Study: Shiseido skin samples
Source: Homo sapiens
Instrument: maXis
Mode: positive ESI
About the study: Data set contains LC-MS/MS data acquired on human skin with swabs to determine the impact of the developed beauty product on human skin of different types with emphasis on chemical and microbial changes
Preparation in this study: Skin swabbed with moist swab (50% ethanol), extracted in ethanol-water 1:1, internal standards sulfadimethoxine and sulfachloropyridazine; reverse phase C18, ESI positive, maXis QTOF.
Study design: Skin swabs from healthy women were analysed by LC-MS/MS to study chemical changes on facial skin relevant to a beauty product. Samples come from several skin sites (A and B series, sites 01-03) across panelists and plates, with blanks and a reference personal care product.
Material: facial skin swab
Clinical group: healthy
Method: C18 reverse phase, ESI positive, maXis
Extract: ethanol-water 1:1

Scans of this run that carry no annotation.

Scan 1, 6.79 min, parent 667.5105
+++ (over 33%): 283.266, 339.250, 351.251, 352.260. ++ (8 to 33%): 269.150, 283.354, 337.101, 340.255, 353.210, 367.247, 368.251, 433.990, 581.039, 651.381, 654.623, 655.367, 665.294, 665.642.

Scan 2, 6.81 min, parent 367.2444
+++ (over 33%): 367.244. ++ (8 to 33%): 324.326. + (up to 8%): 117.089, 165.140, 228.169, 255.714, 257.223, 307.201, 309.162, 309.281, 349.929, 350.771, 357.196, 358.221, 365.132.

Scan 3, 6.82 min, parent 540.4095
+++ (over 33%): 227.201, 540.410. ++ (8 to 33%): 228.203. + (up to 8%): 103.076, 217.180, 523.386, 523.417.

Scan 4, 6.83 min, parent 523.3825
+++ (over 33%): 227.202. ++ (8 to 33%): 145.123, 217.176, 507.500. + (up to 8%): 207.049, 228.207, 269.249, 305.233, 328.205, 444.036, 453.932, 456.728, 479.973, 490.218, 508.007, 515.149, 516.530, 521.287.

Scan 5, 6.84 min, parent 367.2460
+++ (over 33%): 365.143, 367.246. ++ (8 to 33%): 106.084, 201.146, 245.193, 247.075, 297.209, 309.275, 324.323, 351.202, 365.260, 365.309.

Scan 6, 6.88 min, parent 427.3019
+++ (over 33%): 427.304. ++ (8 to 33%): 221.195, 263.076. + (up to 8%): 247.247, 255.225, 267.163, 287.190, 299.190, 313.258, 317.201, 338.304, 343.071, 382.029, 410.347, 411.361, 413.326, 425.201, 425.733.

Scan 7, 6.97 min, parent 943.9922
+++ (over 33%): 943.989. ++ (8 to 33%): 379.017, 384.908, 429.263, 465.247, 471.230, 475.210, 515.265, 528.285, 540.829, 654.893, 656.989, 751.220, 795.095, 827.841, 940.569, 940.611, 941.606.

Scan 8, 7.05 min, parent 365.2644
+++ (over 33%): 90.979, 211.151, 214.199, 247.077, 272.151, 278.902, 291.072, 363.224. ++ (8 to 33%): 157.098, 159.111, 254.871.

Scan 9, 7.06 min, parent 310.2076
+++ (over 33%): 310.210. ++ (8 to 33%): 274.178. + (up to 8%): 171.138, 175.101, 182.106, 201.076, 201.112, 202.125, 210.124, 223.089, 237.153, 238.146, 275.187, 277.134, 278.138, 283.056, 289.127, 301.222.

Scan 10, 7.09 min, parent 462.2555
+++ (over 33%): 444.244, 462.256. ++ (8 to 33%): 420.217, 445.247. + (up to 8%): 150.019, 195.142, 260.020, 307.226, 325.245, 348.112, 398.315, 421.223, 443.355, 444.543, 447.260, 449.321, 453.716, 460.452.

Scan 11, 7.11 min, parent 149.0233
+++ (over 33%): 149.024. ++ (8 to 33%): 107.048.

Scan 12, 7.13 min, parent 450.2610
+++ (over 33%): 450.264. + (up to 8%): 89.059, 166.054, 166.089, 179.073, 187.145, 204.975, 237.914, 242.203, 283.176, 325.325, 339.291, 367.274, 385.323, 409.305, 411.860, 415.362, 433.328.

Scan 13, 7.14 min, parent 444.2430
+++ (over 33%): 444.248. ++ (8 to 33%): 140.034, 152.112, 193.986, 231.208, 267.171, 282.241, 295.243, 320.228, 324.321, 324.378, 344.255, 365.217, 367.288, 368.286, 397.360, 441.317. + (up to 8%): 424.375.

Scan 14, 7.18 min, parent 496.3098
+++ (over 33%): 255.230, 494.324, 496.311. ++ (8 to 33%): 123.091, 194.151, 235.994, 256.239, 257.245, 425.780, 435.327, 464.270, 479.231, 479.383, 480.231, 480.287, 493.252, 493.330, 493.813.

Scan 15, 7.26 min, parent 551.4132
+++ (over 33%): 283.264. ++ (8 to 33%): 284.266, 551.421. + (up to 8%): 119.069, 145.083, 207.124, 251.150, 278.887, 281.289, 285.265, 313.271, 357.289, 401.292, 401.319, 445.348, 485.340, 495.269, 527.488.

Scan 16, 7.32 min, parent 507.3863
+++ (over 33%): 283.263. ++ (8 to 33%): 196.088, 223.071, 269.249, 284.265, 285.263, 309.276, 338.917, 428.787, 450.262, 507.388. + (up to 8%): 205.119, 222.176, 223.046, 251.113, 263.161, 281.178, 379.317.

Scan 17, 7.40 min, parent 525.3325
+++ (over 33%): 283.264, 525.332. ++ (8 to 33%): 181.052, 246.990, 281.237, 284.268, 297.283, 319.228, 322.876, 417.853, 522.317, 522.353. + (up to 8%): 91.051, 294.208, 321.242, 375.779, 430.807, 440.197.

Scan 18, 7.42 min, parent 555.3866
+++ (over 33%): 555.389. + (up to 8%): 96.087, 133.082, 206.148, 255.232, 256.233, 262.868, 350.130, 401.877, 404.782, 421.364, 460.363, 468.140, 479.258, 538.446, 538.498, 553.321, 553.384.

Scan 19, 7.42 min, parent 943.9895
+++ (over 33%): 940.621, 943.984. ++ (8 to 33%): 250.976, 355.062, 399.257, 415.461, 423.045, 439.268, 451.270, 467.126, 506.252, 507.317, 543.318, 602.172, 709.350, 939.622, 940.690, 941.622.

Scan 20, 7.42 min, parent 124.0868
+++ (over 33%): 124.087. ++ (8 to 33%): 123.089. + (up to 8%): 123.118, 124.034.

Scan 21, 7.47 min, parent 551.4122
+++ (over 33%): 97.099, 255.232, 255.274, 299.933, 309.278, 340.213, 490.777, 537.001, 539.518. ++ (8 to 33%): 220.133, 256.229, 311.275, 448.261, 450.261, 513.750, 533.438, 537.524, 548.489.

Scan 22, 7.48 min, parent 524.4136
+++ (over 33%): 255.232, 524.418. ++ (8 to 33%): 256.234. + (up to 8%): 96.920, 255.190, 255.322, 507.378.

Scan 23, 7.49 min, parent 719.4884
+++ (over 33%): 719.488. + (up to 8%): 175.094, 216.118, 317.792, 367.279, 412.420, 453.812, 560.376, 590.782, 606.153, 645.445, 649.430, 682.391, 705.273, 716.461, 716.970, 717.024, 717.944.

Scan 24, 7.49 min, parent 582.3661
+++ (over 33%): 582.367. ++ (8 to 33%): 159.106, 161.094, 203.052, 207.104, 309.273, 313.211, 337.279, 357.724, 370.662, 408.274, 566.807, 579.350, 579.386, 579.443, 580.381. + (up to 8%): 189.117, 298.153.

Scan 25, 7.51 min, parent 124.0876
+++ (over 33%): 124.088. ++ (8 to 33%): 123.092, 124.357.

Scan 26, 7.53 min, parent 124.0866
+++ (over 33%): 124.087. ++ (8 to 33%): 124.045. + (up to 8%): 123.089.

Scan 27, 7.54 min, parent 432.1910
+++ (over 33%): 432.187. ++ (8 to 33%): 95.089, 111.113, 162.017, 164.016, 169.949, 179.141, 206.928, 258.037, 263.078, 272.016, 286.016, 300.258, 305.049, 319.070, 330.083, 387.361, 402.124.

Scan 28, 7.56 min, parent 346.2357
+++ (over 33%): 346.236. ++ (8 to 33%): 201.111, 203.056, 209.128, 229.144, 274.189, 291.147, 301.173, 310.201, 311.724, 316.860, 332.183. + (up to 8%): 205.075, 238.147, 249.108, 269.252, 273.169, 331.178.

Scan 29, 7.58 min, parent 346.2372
+++ (over 33%): 346.239. ++ (8 to 33%): 237.145, 310.209, 310.709. + (up to 8%): 202.114, 209.048, 209.142, 217.126, 238.161, 241.069, 245.163, 269.250, 275.179, 283.842, 291.146, 311.301, 312.202, 331.190.

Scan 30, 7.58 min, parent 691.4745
+++ (over 33%): 691.472. ++ (8 to 33%): 689.478. + (up to 8%): 203.071, 219.056, 235.231, 289.235, 311.289, 333.210, 358.021, 486.816, 554.217, 558.691, 655.306, 664.273, 688.433, 688.845, 689.070, 689.348.

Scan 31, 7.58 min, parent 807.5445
+++ (over 33%): 807.542. + (up to 8%): 196.881, 203.175, 233.184, 259.121, 276.083, 295.202, 308.185, 338.240, 398.726, 442.082, 523.272, 652.944, 675.506, 676.509, 691.474, 774.007, 805.550.

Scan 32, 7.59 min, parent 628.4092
+++ (over 33%): 628.413. ++ (8 to 33%): 133.083, 144.079, 173.083, 175.133, 276.136, 283.259, 300.266, 347.178, 373.201, 534.347, 565.396, 609.456, 625.491, 625.898, 625.937, 626.396, 626.486.

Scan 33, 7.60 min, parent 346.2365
+++ (over 33%): 346.235. ++ (8 to 33%): 191.075, 217.072, 237.106, 237.148, 238.150, 269.241, 270.253, 310.219. + (up to 8%): 166.092, 209.134, 236.160, 244.144, 269.287, 291.138, 292.143, 310.709, 311.709.

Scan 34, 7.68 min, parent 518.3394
+++ (over 33%): 518.342. ++ (8 to 33%): 102.067, 133.088, 283.268, 515.291, 516.361. + (up to 8%): 89.072, 113.137, 149.126, 169.078, 177.105, 312.137, 395.237, 495.315, 507.463, 507.507, 514.814, 515.831.

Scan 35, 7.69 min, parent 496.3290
+++ (over 33%): 496.327. ++ (8 to 33%): 141.165. + (up to 8%): 89.082, 133.090, 148.101, 183.211, 249.144, 252.284, 365.260, 373.220, 373.720, 375.220, 396.308, 431.786, 435.378, 481.267, 493.413, 494.821.

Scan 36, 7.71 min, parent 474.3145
+++ (over 33%): 474.318. ++ (8 to 33%): 351.203. + (up to 8%): 83.085, 85.104, 169.044, 177.117, 185.215, 218.104, 223.169, 225.253, 254.143, 254.193, 256.073, 257.091, 283.263, 289.174, 437.234, 472.257.

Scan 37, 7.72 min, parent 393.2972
+++ (over 33%): 393.297. + (up to 8%): 132.105, 279.163, 327.227, 353.286, 353.318, 367.200, 386.753, 391.217, 391.254.

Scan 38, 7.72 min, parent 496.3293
+++ (over 33%): 496.328. ++ (8 to 33%): 95.088, 124.120, 151.078, 163.075, 165.126, 177.093, 259.862, 269.247, 283.263, 333.182, 339.305, 439.320, 459.137, 480.241, 481.272, 494.273, 494.327.

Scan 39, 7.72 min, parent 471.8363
+++ (over 33%): 144.075, 166.089, 351.206, 458.322. ++ (8 to 33%): 85.099, 87.048, 123.081, 170.100, 186.952, 188.120, 217.105, 217.214, 257.232, 276.158, 298.171, 351.704, 437.233, 455.299.

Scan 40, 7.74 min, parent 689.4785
+++ (over 33%): 689.480. + (up to 8%): 90.981, 134.086, 167.096, 218.117, 253.165, 303.141, 327.229, 361.195, 362.179, 405.206, 406.220, 421.291, 637.399, 642.465, 644.368, 659.436, 686.448.

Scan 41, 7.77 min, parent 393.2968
+++ (over 33%): 393.295. ++ (8 to 33%): 85.099, 97.101, 177.113, 264.233, 357.290. + (up to 8%): 318.053, 326.051, 346.002, 372.197.

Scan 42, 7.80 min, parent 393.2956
+++ (over 33%): 393.294. ++ (8 to 33%): 214.042, 311.041, 327.220, 391.290. + (up to 8%): 192.039, 223.087, 247.163, 296.903, 314.789, 357.221.

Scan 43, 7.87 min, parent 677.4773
+++ (over 33%): 603.440, 645.460, 675.499, 677.476. ++ (8 to 33%): 89.059, 177.110, 229.186, 275.203, 277.109, 305.858, 463.258, 465.273, 476.389, 540.271, 585.430, 604.466, 646.456, 675.445.

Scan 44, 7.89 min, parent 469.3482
+++ (over 33%): 469.354. ++ (8 to 33%): 95.082, 153.087, 175.149, 226.212, 269.256, 270.227, 287.262, 299.238, 309.227, 369.124, 385.251, 390.332, 390.368, 411.211. + (up to 8%): 296.238, 450.346, 453.431.

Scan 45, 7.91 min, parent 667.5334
+++ (over 33%): 145.123, 217.178, 289.239, 361.294, 667.532. ++ (8 to 33%): 91.078, 115.075, 127.113, 163.129, 218.185, 235.190, 307.243, 311.290, 379.304, 433.354, 505.398, 601.433, 620.017.

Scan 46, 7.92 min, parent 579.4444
+++ (over 33%): 311.293. ++ (8 to 33%): 312.299, 579.446. + (up to 8%): 89.065, 145.087, 189.113, 191.123, 337.311, 415.811, 429.363, 437.350, 457.001, 465.277, 473.374, 474.390, 518.392, 545.441, 576.451.

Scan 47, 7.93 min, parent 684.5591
+++ (over 33%): 667.534, 684.559. ++ (8 to 33%): 145.123, 217.181, 289.239, 290.241, 361.300, 379.305, 433.352, 668.542, 669.552. + (up to 8%): 146.122, 163.134, 218.188, 235.194, 236.195, 307.248, 311.297.

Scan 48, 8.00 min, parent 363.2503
+++ (over 33%): 363.251. ++ (8 to 33%): 340.961.

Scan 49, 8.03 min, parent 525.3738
+++ (over 33%): 525.381. ++ (8 to 33%): 202.065, 219.181, 236.162, 246.925, 326.890, 342.951, 389.214, 499.228, 523.342, 523.395, 523.595. + (up to 8%): 399.792.

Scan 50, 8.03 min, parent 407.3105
+++ (over 33%): 407.315. ++ (8 to 33%): 140.048, 201.870, 272.815, 368.778, 370.804. + (up to 8%): 365.900.

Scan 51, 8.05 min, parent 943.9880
+++ (over 33%): 943.989. ++ (8 to 33%): 117.123, 143.103, 221.042, 225.037, 361.018, 373.197, 376.215, 402.190, 610.080, 652.721, 804.217, 843.064, 860.551, 878.709. + (up to 8%): 207.098, 315.207, 525.342.

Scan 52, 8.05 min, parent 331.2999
+++ (over 33%): 331.299. ++ (8 to 33%): 111.045, 257.247, 264.104, 284.814, 296.199, 308.846, 313.330, 314.290, 329.164, 329.194. + (up to 8%): 293.253.

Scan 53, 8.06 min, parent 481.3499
+++ (over 33%): 481.351. + (up to 8%): 155.145, 179.100, 323.979, 350.922, 364.805, 367.169, 392.359, 417.778, 462.723, 474.336, 478.383, 479.113, 479.359.

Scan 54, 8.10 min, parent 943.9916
+++ (over 33%): 747.551, 943.999. ++ (8 to 33%): 100.081, 117.090, 269.248, 343.266, 360.023, 429.094, 447.301, 470.235, 618.468, 671.479, 676.027, 748.570, 845.340, 869.453, 883.487, 940.027.

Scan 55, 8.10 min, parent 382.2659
+++ (over 33%): 175.044, 310.717, 382.269. ++ (8 to 33%): 147.118, 159.120, 169.034, 201.078, 209.127, 210.118, 265.174, 298.310, 336.106, 346.232.

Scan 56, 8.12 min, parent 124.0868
+++ (over 33%): 124.088. ++ (8 to 33%): 123.089. + (up to 8%): 124.391.

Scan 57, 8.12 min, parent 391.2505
+++ (over 33%): 202.118, 225.045, 236.028, 253.135, 254.262, 274.162, 275.161, 277.092, 277.120, 289.091, 290.168, 297.280, 310.696, 311.192, 327.197, 332.815, 349.156, 389.240.

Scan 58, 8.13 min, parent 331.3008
+++ (over 33%): 331.299. ++ (8 to 33%): 77.002, 99.077, 131.088, 139.082, 149.058, 163.906, 216.892, 229.038, 252.842, 285.125, 308.786, 311.874, 313.300, 314.299, 329.194.

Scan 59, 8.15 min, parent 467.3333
+++ (over 33%): 467.337. ++ (8 to 33%): 126.130, 314.801, 430.810, 465.215. + (up to 8%): 252.112, 282.236, 323.143, 393.225, 422.842, 431.750, 461.287.

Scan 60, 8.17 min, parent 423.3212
+++ (over 33%): 423.317. ++ (8 to 33%): 132.977, 175.155, 234.122, 239.237, 284.820, 285.813, 307.262, 395.231, 400.228. + (up to 8%): 205.191, 350.267, 377.217, 378.222, 398.038, 402.219, 402.775, 421.332.
